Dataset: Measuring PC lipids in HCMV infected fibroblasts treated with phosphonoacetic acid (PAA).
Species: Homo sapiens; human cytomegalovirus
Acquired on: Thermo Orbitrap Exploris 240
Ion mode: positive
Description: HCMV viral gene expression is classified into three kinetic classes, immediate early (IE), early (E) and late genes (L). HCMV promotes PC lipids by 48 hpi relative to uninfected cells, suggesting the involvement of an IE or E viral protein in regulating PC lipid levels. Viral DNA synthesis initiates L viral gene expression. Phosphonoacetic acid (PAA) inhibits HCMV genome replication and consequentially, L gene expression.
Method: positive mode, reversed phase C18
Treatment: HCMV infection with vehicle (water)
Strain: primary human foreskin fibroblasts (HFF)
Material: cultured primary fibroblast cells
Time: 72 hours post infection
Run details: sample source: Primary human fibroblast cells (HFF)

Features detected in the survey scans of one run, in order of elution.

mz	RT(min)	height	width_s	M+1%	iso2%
778.5540	19.83	1.1e5	36	-	-
556.4420	19.83	6.9e4	10	-	-
680.7030	19.84	9.1e4	34	-	-
907.2592	19.84	7.1e4	6	-	-
352.8975	19.84	6.2e4	17	-	-
213.2043	19.86	7.6e4	13	-	-
439.4618	19.89	1.7e5	5	-	-
306.2902	19.89	1.1e5	12	-	-
223.1804	19.89	9.4e4	12	-	-
216.1958	19.89	8.3e4	110	-	-
224.2009	19.89	7.6e4	13	-	-
687.2018	19.89	6.6e4	18	-	-
217.1070	19.89	6.6e4	20	-	-
556.2547	19.91	8.6e4	39	-	-
520.4358	19.91	8.3e4	23	-	-
221.1172	19.91	7.3e4	26	-	-
262.0503	19.91	6.1e4	13	-	-
422.8392	19.91	6.0e4	5	-	-
510.0521	19.92	8.5e4	101	-	-
804.6047	19.94	9.1e4	8	-	-
906.2593	19.96	8.7e4	15	-	-
590.4331	19.97	2.2e5	288	-	-
574.4464	19.97	8.6e4	17	-	-
575.1748	19.97	6.8e4	6	-	-
362.9262	19.99	9.5e4	10	-	-
468.3890	19.99	7.8e4	16	-	-
214.2165	20.00	3.8e5	407	15	-
496.4199	20.00	8.7e4	45	-	-
540.4469	20.00	6.7e4	16	-	-
241.2218	20.00	6.1e4	14	-	-
379.9165	20.02	1.0e5	52	-	-
550.2588	20.02	7.1e4	11	-	-
556.4417	20.04	8.4e4	21	-	-
419.3157	20.04	8.1e4	35	-	-
277.1798	20.05	9.6e4	20	-	-
238.1025	20.05	8.5e4	35	-	-
300.0722	20.05	7.7e4	34	-	-
462.3578	20.05	6.2e4	24	-	-
767.5837	20.08	2.0e5	29	-	-
536.1650	20.08	8.4e4	10	-	-
815.5845	20.10	7.9e4	7	-	-
318.2443	20.12	1.1e5	20	-	-
545.4393	20.12	9.7e4	14	-	-
559.4935	20.13	8.3e4	29	-	-
614.4832	20.15	1.0e5	145	-	-
558.4515	20.15	8.3e4	10	-	-
567.9063	20.15	6.4e4	10	-	-
213.2042	20.15	5.9e4	4	-	-
210.1852	20.17	7.7e4	15	-	-
654.3132	20.18	1.3e5	7	-	-
733.4515	20.18	9.3e4	14	-	-
530.4201	20.18	9.1e4	14	-	-
512.4155	20.18	8.8e4	54	-	-
468.0053	20.18	7.6e4	14	-	-
507.4237	20.18	5.9e4	14	-	-
544.1375	20.20	1.0e5	26	-	-
251.1642	20.20	8.4e4	6	-	-
467.3826	20.20	6.6e4	25	-	-
298.2113	20.21	7.3e4	12	-	-
685.4353	20.21	7.0e4	4	-	-
209.1648	20.21	5.9e4	10	-	-
240.2323	20.25	8.5e4	62	-	-
547.4184	20.26	8.8e4	10	-	-
591.4813	20.26	7.3e4	6	-	-
492.1662	20.26	6.4e4	7	-	-
561.4344	20.28	9.2e4	12	-	-
658.5097	20.29	8.8e4	14	-	-
384.3468	20.29	6.8e4	6	-	-
526.4310	20.33	1.5e5	51	-	-
447.3466	20.33	9.1e4	119	-	-
907.2601	20.33	7.1e4	11	-	-
438.3786	20.34	8.4e4	64	-	-
444.4048	20.36	7.5e4	24	-	-
262.0501	20.37	7.4e4	9	-	-
578.4414	20.37	7.3e4	20	-	-
476.3736	20.39	8.5e4	11	-	-
210.1852	20.39	6.5e4	15	-	-
591.4364	20.41	9.2e4	40	-	-
724.5339	20.41	9.1e4	83	-	-
489.3128	20.41	9.0e4	58	-	-
626.2823	20.42	7.9e4	21	-	-
591.4810	20.44	7.1e4	7	-	-
262.1519	20.44	6.3e4	8	-	-
468.3889	20.45	9.8e4	28	-	-
379.9166	20.45	9.7e4	15	-	-
550.2587	20.45	6.6e4	16	-	-
221.1173	20.49	6.6e4	24	-	-
872.6508	20.50	1.2e5	19	-	-
419.3157	20.52	8.8e4	73	-	-
610.6244	20.53	6.3e4	15	-	-
423.3257	20.55	1.2e5	51	-	-
207.1855	20.55	8.8e4	69	-	-
575.1749	20.55	8.0e4	14	-	-
908.2579	20.55	7.5e4	14	-	-
719.4363	20.57	1.1e5	7	-	-
459.4237	20.57	8.3e4	8	-	-
778.5893	20.57	8.1e4	18	-	-
520.4358	20.60	8.7e4	22	-	-
394.2227	20.60	8.5e4	16	-	-
237.1961	20.60	8.4e4	48	-	-
574.4466	20.60	7.1e4	22	-	-
352.8975	20.61	8.5e4	15	-	-
753.5681	20.63	9.2e4	83	-	-
779.5579	20.63	6.5e4	13	-	-
685.4351	20.65	9.7e4	13	-	-
556.4415	20.65	9.2e4	60	-	-
596.6086	20.65	6.7e4	14	-	-
612.1821	20.65	6.0e4	15	-	-
530.4202	20.66	8.1e4	23	-	-
363.7897	20.66	6.6e4	17	-	-
571.9045	20.66	6.0e4	11	-	-
562.4464	20.68	1.1e5	56	-	-
862.6468	20.68	8.7e4	25	-	-
300.0723	20.68	8.1e4	12	-	-
422.8392	20.68	7.6e4	25	-	-
221.1171	20.68	6.8e4	25	-	-
490.3889	20.70	1.6e5	13	-	-
211.1936	20.70	7.6e4	22	-	-
691.4047	20.71	8.9e4	50	-	-
700.2535	20.71	8.5e4	12	-	-
680.7030	20.73	8.9e4	25	-	-
476.3733	20.73	7.9e4	12	-	-
220.2059	20.73	6.0e4	15	-	-
558.4511	20.78	1.0e5	8	-	-
496.4198	20.78	9.4e4	40	-	-
209.1648	20.78	7.8e4	7	-	-
576.4618	20.78	6.5e4	11	-	-
600.4666	20.78	6.5e4	7	-	-
589.7597	20.79	1.0e5	77	-	-
257.1821	20.81	6.5e4	10	-	-
482.8913	20.82	1.2e5	85	-	-
687.2014	20.82	7.9e4	4	-	-
712.4862	20.82	7.8e4	46	-	-
591.4811	20.82	7.5e4	7	-	-
379.0140	20.82	7.3e4	24	-	-
462.3579	20.82	6.8e4	7	-	-
820.5213	20.84	1.2e5	87	-	-
311.2345	20.84	1.2e5	34	-	-
238.1025	20.84	8.4e4	24	-	-
547.4183	20.84	8.4e4	17	-	-
298.2112	20.84	7.0e4	7	-	-
234.1852	20.84	6.5e4	25	-	-
213.2043	20.84	6.0e4	15	-	-
217.1070	20.84	6.0e4	15	-	-
593.5978	20.86	9.9e4	33	-	-
251.1641	20.86	6.8e4	31	-	-
448.3419	20.87	1.3e5	59	-	-
352.8976	20.87	9.3e4	13	-	-
485.4675	20.87	7.7e4	24	-	-
520.4356	20.87	7.0e4	20	-	-
266.2227	20.87	6.9e4	24	-	-
468.3889	20.89	7.2e4	12	-	-
544.1376	20.94	8.4e4	32	-	-
626.2820	20.94	8.0e4	54	-	-
779.5928	20.97	8.9e4	16	-	-
707.4909	20.98	7.2e4	19	-	-
476.3732	20.98	7.0e4	14	-	-
410.7876	20.98	6.3e4	13	-	-
591.4364	21.00	1.0e5	78	-	-
574.4464	21.00	8.1e4	23	-	-
468.8159	21.00	6.8e4	24	-	-
394.3467	21.00	6.8e4	7	-	-
262.0503	21.03	7.7e4	24	-	-
871.6475	21.05	1.6e5	40	-	-
422.3266	21.05	9.4e4	20	-	-
220.2060	21.05	6.8e4	13	-	-
612.1823	21.05	6.7e4	25	-	-
562.4018	21.06	9.7e4	20	-	-
687.2023	21.06	6.3e4	11	-	-
549.2406	21.08	1.1e5	26	-	-
533.4393	21.08	1.1e5	22	-	-
507.4235	21.08	7.8e4	15	-	-
907.2608	21.08	6.8e4	24	-	-
575.1752	21.08	6.4e4	6	-	-
312.3261	21.10	9.0e4	78	-	-
835.2386	21.11	8.2e4	56	-	-
234.1851	21.13	8.7e4	10	-	-
804.6052	21.13	8.6e4	12	-	-
266.2226	21.13	6.4e4	13	-	-
408.7875	21.14	1.7e5	11	-	-
496.4197	21.14	7.1e4	17	-	-
515.8465	21.14	6.5e4	7	-	-
561.1593	21.14	6.2e4	17	-	-
596.6086	21.16	1.0e5	28	-	-
530.4201	21.16	8.9e4	61	-	-
213.2043	21.18	9.5e4	17	-	-
453.4777	21.18	9.2e4	40	-	-
573.8999	21.21	2.6e5	93	-	-
226.1995	21.21	1.0e5	18	-	-
512.4154	21.21	9.5e4	73	-	-
610.6246	21.21	7.5e4	33	-	-
520.4359	21.21	7.1e4	27	-	-
489.3128	21.23	7.8e4	14	-	-
211.1935	21.23	7.0e4	30	-	-
535.8243	21.24	1.6e5	54	-	-
471.4518	21.24	9.3e4	11	-	-
258.2700	21.24	6.1e4	22	-	-
677.3902	21.24	5.9e4	9	-	-
514.8447	21.26	2.0e5	73	-	-
906.2585	21.26	9.3e4	10	-	-
